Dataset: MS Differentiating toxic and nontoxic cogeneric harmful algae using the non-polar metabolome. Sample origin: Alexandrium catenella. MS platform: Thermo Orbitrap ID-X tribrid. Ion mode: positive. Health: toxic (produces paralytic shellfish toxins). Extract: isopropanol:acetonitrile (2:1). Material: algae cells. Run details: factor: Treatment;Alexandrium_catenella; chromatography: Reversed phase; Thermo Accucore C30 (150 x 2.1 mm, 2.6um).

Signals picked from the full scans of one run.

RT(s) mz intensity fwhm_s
159 806.533 7.1e5 3
159 936.569 6.2e5 4
159 1044.026 4.7e5 3
159 284.295 9.6e5 4
159 568.478 8.9e5 3
159 702.214 6.8e5 3
159 573.434 4.2e5 2
159 343.263 4.1e5 3
160 976.599 3.9e6 4
160 878.672 1.1e6 4
160 854.635 1.0e6 5
160 970.697 9.1e5 3
160 860.625 7.6e5 3
160 844.578 4.7e5 4
160 769.489 4.0e5 4
160 726.552 4.0e6 4
160 888.599 3.4e6 4
160 846.609 2.3e6 7
160 728.510 2.3e6 3
160 607.436 1.3e6 4
160 1018.646 1.1e6 3
160 868.570 8.6e5 4
160 733.465 8.2e5 3
160 954.666 8.0e5 9
160 790.547 7.5e5 3
160 1032.662 7.2e5 3
160 822.528 7.0e5 9
160 1879.604 5.7e5 3
160 734.520 5.3e5 3
160 1802.570 4.3e5 2
160 969.497 4.3e5 4
161 1709.012 1.6e6 3
161 974.564 8.5e5 5
161 718.547 5.8e5 3
161 766.547 4.9e5 3
161 333.242 4.6e5 3
161 368.425 3.6e6 4
161 902.509 9.6e5 4
161 524.452 9.0e5 4
161 1884.057 8.5e5 5
161 862.640 6.5e5 4
161 756.541 6.0e5 4
161 529.407 4.9e5 3
161 896.646 4.6e5 7
161 875.584 4.1e5 3
161 515.394 4.1e5 3
162 748.536 3.7e6 3
162 828.599 1.7e6 4
162 798.588 4.5e5 6
162 783.433 4.1e5 4
162 416.373 4.3e6 4
162 628.478 3.2e6 4
162 656.510 1.7e6 3
162 633.434 1.6e6 4
162 698.557 1.1e6 3
162 458.420 8.8e5 4
162 712.572 6.7e5 3
162 724.557 6.5e5 3
162 279.159 6.4e5 14
162 810.573 5.9e5 8
162 582.407 4.8e5 4
163 436.342 4.2e6 3
163 792.541 3.4e6 4
163 730.583 2.6e6 4
163 393.298 2.6e6 3
163 478.389 2.0e6 3
163 480.426 1.1e6 3
163 492.405 1.0e6 3
163 565.404 8.5e5 4
163 770.557 7.3e5 3
163 800.567 7.2e5 3
163 783.575 5.4e5 3
163 593.442 5.4e5 4
163 803.544 5.1e5 3
163 472.436 4.5e5 3
163 1021.511 3.9e5 3
164 866.635 3.1e6 3
164 413.266 3.0e6 4
164 730.526 1.4e6 4
164 625.425 1.3e6 6
164 388.342 1.1e6 5
164 978.666 8.4e5 3
164 434.384 8.0e5 3
164 485.381 5.5e5 3
164 1276.705 4.4e5 4
164 688.494 4.2e5 3
164 864.656 4.4e6 4
164 746.596 2.6e6 3
164 666.369 2.5e6 3
164 769.574 2.3e6 2
164 741.640 1.7e6 3
164 770.668 1.0e6 2
164 788.678 6.3e5 3
164 768.578 5.6e5 2
164 259.190 5.1e5 8
164 665.418 4.9e5 3
164 984.677 3.9e5 8
165 792.518 4.0e6 3
165 708.416 3.3e6 3
165 643.293 3.2e6 2
